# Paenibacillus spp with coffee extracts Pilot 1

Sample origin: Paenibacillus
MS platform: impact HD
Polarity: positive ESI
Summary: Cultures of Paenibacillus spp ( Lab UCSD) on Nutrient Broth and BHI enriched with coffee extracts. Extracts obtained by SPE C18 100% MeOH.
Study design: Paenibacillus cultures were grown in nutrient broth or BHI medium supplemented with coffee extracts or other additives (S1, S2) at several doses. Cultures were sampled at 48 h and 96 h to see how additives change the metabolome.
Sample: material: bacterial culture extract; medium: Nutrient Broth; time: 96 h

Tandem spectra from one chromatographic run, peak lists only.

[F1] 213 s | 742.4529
Mass: 155.0534,183.1246,211.1225,231.1508,284.1242,324.2154,399.1956,441.3004,512.2828,742.4517
RA: 49,80,100,31,24,35,25,64,24,23

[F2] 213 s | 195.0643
Mass: 69.0025,83.0209,109.0047,110.0365,123.0099,132.9274,138.0357,139.0389,154.0448,195.0644
RA: 2,4,6,25,14,1,100,4,2,24

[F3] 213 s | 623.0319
Mass: 331.9422,393.9615,413.9693,415.9656,455.9814,475.9888,477.9849,540.0034,558.0140,623.0312
RA: 13,25,16,14,21,23,40,100,32,80

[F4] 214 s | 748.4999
Mass: 86.0579,183.1252,197.1050,211.1223,229.1348,310.1992,407.2582,439.2847,520.3448,748.4971
RA: 14,30,19,33,100,14,14,20,19,30

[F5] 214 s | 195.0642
Mass: 69.0020,83.0205,109.0043,110.0366,111.0211,123.0100,138.0357,139.0384,154.0443,195.0642
RA: 2,6,4,24,2,16,100,5,3,26

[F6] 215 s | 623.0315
Mass: 331.9422,393.9625,413.9694,415.9655,455.9813,475.9884,477.9850,540.0032,558.0145,623.0320
RA: 12,25,13,15,21,22,37,100,33,85

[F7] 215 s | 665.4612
Mass: 70.0226,86.0576,183.1246,199.1574,211.1228,227.1553,229.1349,230.1379,324.2150,439.2851
RA: 8,8,32,11,25,18,100,14,19,13

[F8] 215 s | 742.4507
Mass: 120.0476,129.0707,155.0533,183.1251,211.1224,229.1348,231.1508,324.2175,441.3002,512.2802
RA: 33,35,47,86,100,55,33,45,67,36

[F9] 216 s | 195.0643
Mass: 69.0020,70.0232,83.0207,109.0046,110.0366,123.0098,138.0356,139.0379,154.0452,195.0643
RA: 3,3,8,6,29,16,100,5,3,26

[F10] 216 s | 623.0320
Mass: 331.9421,393.9616,413.9699,415.9649,455.9826,475.9883,477.9836,540.0031,558.0149,623.0308
RA: 11,21,13,12,19,21,36,100,32,80

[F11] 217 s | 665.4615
Mass: 70.0223,86.0576,183.1244,211.1222,227.1550,229.1348,230.1381,324.2161,342.2271,439.2834
RA: 14,13,63,56,19,100,14,25,30,15

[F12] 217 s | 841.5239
Mass: 183.1245,211.1227,217.1122,231.1496,324.2158,373.2139,441.3004,611.3521,724.4404,841.5213
RA: 56,82,45,26,48,39,100,30,32,73

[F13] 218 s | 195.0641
Mass: 69.0022,83.0209,109.0048,110.0369,111.0213,123.0101,138.0359,139.0391,154.0452,195.0647
RA: 3,8,4,24,2,16,100,4,3,26

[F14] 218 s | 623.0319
Mass: 331.9425,393.9613,413.9693,415.9658,455.9818,475.9882,477.9847,540.0032,558.0144,623.0313
RA: 13,22,14,13,19,23,38,100,33,80

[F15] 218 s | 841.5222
Mass: 183.1254,211.1226,217.1117,229.1347,245.1094,324.2145,373.2125,441.2964,611.3512,841.5175
RA: 68,98,67,100,41,62,39,82,37,54

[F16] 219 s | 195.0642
Mass: 69.0025,83.0207,98.0234,109.0044,110.0365,123.0100,138.0358,139.0398,154.0455,195.0636
RA: 2,8,2,5,31,19,100,3,3,28

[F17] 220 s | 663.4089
Mass: 70.0229,183.1248,211.1229,229.1347,230.1385,239.1200,322.1636,323.1669,407.2586,439.2853
RA: 10,21,7,100,15,7,27,6,4,4

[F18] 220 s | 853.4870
Mass: 183.1247,211.1222,266.0978,324.2155,385.1784,413.1745,441.3010,510.2315,595.3220,623.3179
RA: 100,45,39,24,73,82,38,37,47,44

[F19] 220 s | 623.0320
Mass: 331.9419,393.9621,413.9701,415.9651,455.9813,475.9887,477.9845,540.0032,558.0151,623.0312
RA: 14,24,15,15,20,25,41,100,35,83

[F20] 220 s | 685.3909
Mass: 86.0575,129.0713,183.1253,229.1341,429.2412,461.2654,475.2485,572.3046,573.3060,685.3900
RA: 3,4,5,7,3,3,5,31,9,100

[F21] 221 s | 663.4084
Mass: 70.0230,120.0479,129.0709,183.1245,211.1234,229.1349,230.1380,239.1205,322.1630,323.1661
RA: 14,5,5,25,8,100,16,7,27,5

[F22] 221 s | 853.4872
Mass: 183.1249,211.1227,217.1123,266.0978,324.2149,385.1782,413.1741,441.3007,510.2306,625.3705
RA: 100,64,34,29,45,45,47,79,25,27

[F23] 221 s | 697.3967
Mass: 86.0572,183.1248,184.1279,201.1162,211.1228,229.1169,229.1336,257.1102,326.1961,469.2399
RA: 16,100,16,23,73,18,22,58,21,33

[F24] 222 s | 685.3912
Mass: 70.0223,86.0582,110.0375,120.0478,129.0690,183.1245,211.1229,229.1340,572.3063,685.3900
RA: 17,17,17,32,29,41,36,30,33,100

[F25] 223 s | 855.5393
Mass: 183.1247,211.1230,217.1125,231.1511,324.2153,387.2310,441.3014,512.2838,625.3690,855.5373
RA: 79,100,56,38,60,44,98,35,48,82

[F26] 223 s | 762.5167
Mass: 183.1243,211.1221,213.1386,229.1343,230.1378,324.2166,421.2753,439.2846,534.3608,762.5142
RA: 31,37,10,100,17,20,10,23,10,13

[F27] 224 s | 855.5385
Mass: 183.1251,211.1230,217.1119,302.1367,324.2159,387.2333,441.3000,512.2819,625.3725,855.5388
RA: 81,100,48,34,57,34,83,36,63,79

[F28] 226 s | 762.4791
Mass: 70.0223,86.0569,183.1240,211.1237,229.1349,230.1376,393.2417,421.2361,439.2870,506.3301
RA: 13,10,51,19,100,14,9,28,16,9

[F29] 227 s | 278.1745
Mass: 91.0161,105.0343,117.0365,155.0577,179.0599,191.0618,203.0629,205.0784,218.0876,233.1128
RA: 44,51,64,40,35,100,34,56,71,75

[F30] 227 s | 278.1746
Mass: 91.0162,105.0343,117.0363,155.0575,179.0599,191.0616,204.0702,205.0786,218.0880,233.1127
RA: 48,55,64,38,40,100,37,54,70,59

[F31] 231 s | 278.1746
Mass: 91.0162,105.0344,117.0364,179.0600,191.0618,203.0629,204.0706,205.0788,218.0878,233.1128
RA: 52,54,61,38,100,37,36,54,70,60

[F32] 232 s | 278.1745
Mass: 91.0162,105.0346,117.0363,155.0574,179.0596,191.0617,203.0629,205.0785,218.0877,233.1129
RA: 46,52,66,36,37,100,36,49,67,59

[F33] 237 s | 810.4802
Mass: 70.0232,183.1246,211.1229,229.1351,230.1374,372.1820,439.2838,469.2396,470.2428,582.3259
RA: 10,44,13,100,15,15,13,28,9,6

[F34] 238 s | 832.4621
Mass: 86.0562,183.1235,211.1243,229.1359,469.2344,576.3165,719.3790,720.3784,829.0445,832.4616
RA: 3,3,2,5,2,3,15,5,1,100

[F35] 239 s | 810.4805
Mass: 70.0222,183.1243,211.1214,229.1350,230.1376,372.1808,439.2857,441.2449,469.2393,470.2429
RA: 15,42,12,100,13,15,13,8,24,9

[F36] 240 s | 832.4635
Mass: 86.0559,120.0477,129.0699,211.1247,212.1239,229.1335,288.1019,719.3771,720.3792,832.4626
RA: 6,7,6,7,5,5,5,19,6,100

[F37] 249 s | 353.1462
Mass: 70.0237,84.0421,98.9386,110.0358,116.9520,120.0474,129.0718,136.0456,197.1057,353.1441
RA: 11,11,18,44,11,14,10,14,12,100

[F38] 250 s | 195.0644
Mass: 69.0025,70.0224,83.0212,109.0048,110.0367,123.0103,138.0358,139.0384,154.0449,195.0644
RA: 2,2,7,4,30,18,100,5,2,27

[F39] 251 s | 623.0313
Mass: 331.9417,393.9620,413.9691,415.9644,455.9819,475.9889,477.9841,540.0028,558.0143,623.0306
RA: 11,23,14,13,18,22,37,100,31,76

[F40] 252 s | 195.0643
Mass: 69.0013,83.0207,98.0237,109.0044,110.0365,123.0104,138.0356,139.0386,154.0431,195.0640
RA: 3,8,2,4,28,17,100,4,2,24

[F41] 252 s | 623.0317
Mass: 331.9419,393.9617,413.9702,415.9651,455.9819,475.9893,477.9843,540.0031,558.0143,623.0314
RA: 12,24,15,13,24,23,38,100,33,79

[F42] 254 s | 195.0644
Mass: 69.0021,83.0210,109.0040,110.0368,111.0206,123.0100,138.0359,139.0384,154.0450,195.0640
RA: 2,8,5,26,2,17,100,5,3,24

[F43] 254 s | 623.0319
Mass: 331.9420,393.9625,413.9696,415.9648,455.9819,475.9890,477.9846,540.0034,558.0146,623.0313
RA: 14,27,16,14,20,24,37,100,32,80

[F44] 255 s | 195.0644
Mass: 70.0225,83.0207,98.0235,109.0047,110.0366,123.0099,138.0358,139.0394,154.0450,195.0644
RA: 2,8,2,4,28,17,100,4,3,23

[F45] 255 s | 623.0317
Mass: 331.9421,393.9623,413.9692,415.9657,455.9820,475.9892,477.9845,540.0030,558.0143,623.0308
RA: 12,25,16,13,21,24,40,100,34,76

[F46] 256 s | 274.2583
Mass: 98.9384,106.0510,110.0375,117.0347,120.0483,191.0602,203.0651,218.0892,256.2476,274.2574
RA: 13,11,11,16,14,17,12,13,24,100

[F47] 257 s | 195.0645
Mass: 83.0204,98.0230,109.0051,110.0365,111.0201,123.0102,138.0357,139.0387,154.0442,195.0640
RA: 7,2,5,24,2,16,100,4,3,26

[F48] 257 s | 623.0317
Mass: 331.9418,393.9622,413.9691,415.9649,455.9816,475.9887,477.9843,540.0031,558.0146,623.0317
RA: 14,23,14,15,21,23,38,100,36,80

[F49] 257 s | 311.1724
Mass: 84.0407,98.9379,110.0368,111.0090,153.0284,181.0988,185.0446,191.0834,209.0952,237.0914
RA: 13,13,14,15,25,10,12,14,100,15

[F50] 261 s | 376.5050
Mass: 110.0357,209.1061,218.1059,275.1598,292.1878,293.1729,294.1752,302.1714,303.1742,358.2405
RA: 10,49,11,25,81,48,14,100,34,17

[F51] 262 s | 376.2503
Mass: 125.0386,208.1227,209.1068,218.1079,275.1599,292.1874,293.1731,302.1724,303.1752,376.2500
RA: 4,7,27,12,16,34,19,41,9,100

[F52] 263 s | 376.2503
Mass: 125.0388,208.1226,209.1066,218.1079,275.1591,292.1872,293.1741,302.1723,303.1764,376.2499
RA: 5,8,27,11,17,37,19,42,9,100

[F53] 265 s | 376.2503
Mass: 125.0390,208.1222,209.1065,218.1080,275.1593,292.1875,293.1725,302.1722,303.1755,376.2495
RA: 6,10,29,13,19,40,24,45,9,100

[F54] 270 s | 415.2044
Mass: 84.0405,91.0163,104.0262,107.0505,117.0369,119.0524,120.0553,133.0331,135.0498,136.0500
RA: 2,5,3,13,2,100,11,3,10,2

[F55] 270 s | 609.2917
Mass: 107.0492,119.0525,120.0554,135.0499,136.0526,138.0357,195.0645,196.0680,437.1860,438.1879
RA: 4,52,6,22,4,9,100,13,9,3

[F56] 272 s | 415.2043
Mass: 86.0568,91.0172,107.0510,110.0357,117.0339,119.0524,120.0556,129.0698,135.0494,195.0643
RA: 2,6,12,4,2,100,15,2,13,2

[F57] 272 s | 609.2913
Mass: 107.0508,119.0523,120.0552,135.0500,136.0509,138.0347,195.0643,196.0681,281.1223,437.1885
RA: 6,60,5,27,4,5,100,14,2,12

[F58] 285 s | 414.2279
Mass: 104.9554,110.0367,119.0536,120.0516,133.0345,136.0457,329.1588,396.2160,397.2223,414.2286
RA: 4,3,3,5,10,4,9,40,13,100

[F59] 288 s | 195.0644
Mass: 69.0031,83.0207,98.0227,109.0048,110.0367,123.0102,138.0357,139.0385,154.0451,195.0641
RA: 2,7,2,6,27,17,100,3,2,26

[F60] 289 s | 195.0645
Mass: 69.0028,83.0208,98.0227,109.0047,110.0369,123.0101,138.0356,139.0394,154.0456,195.0639
RA: 2,9,2,5,28,19,100,4,2,24
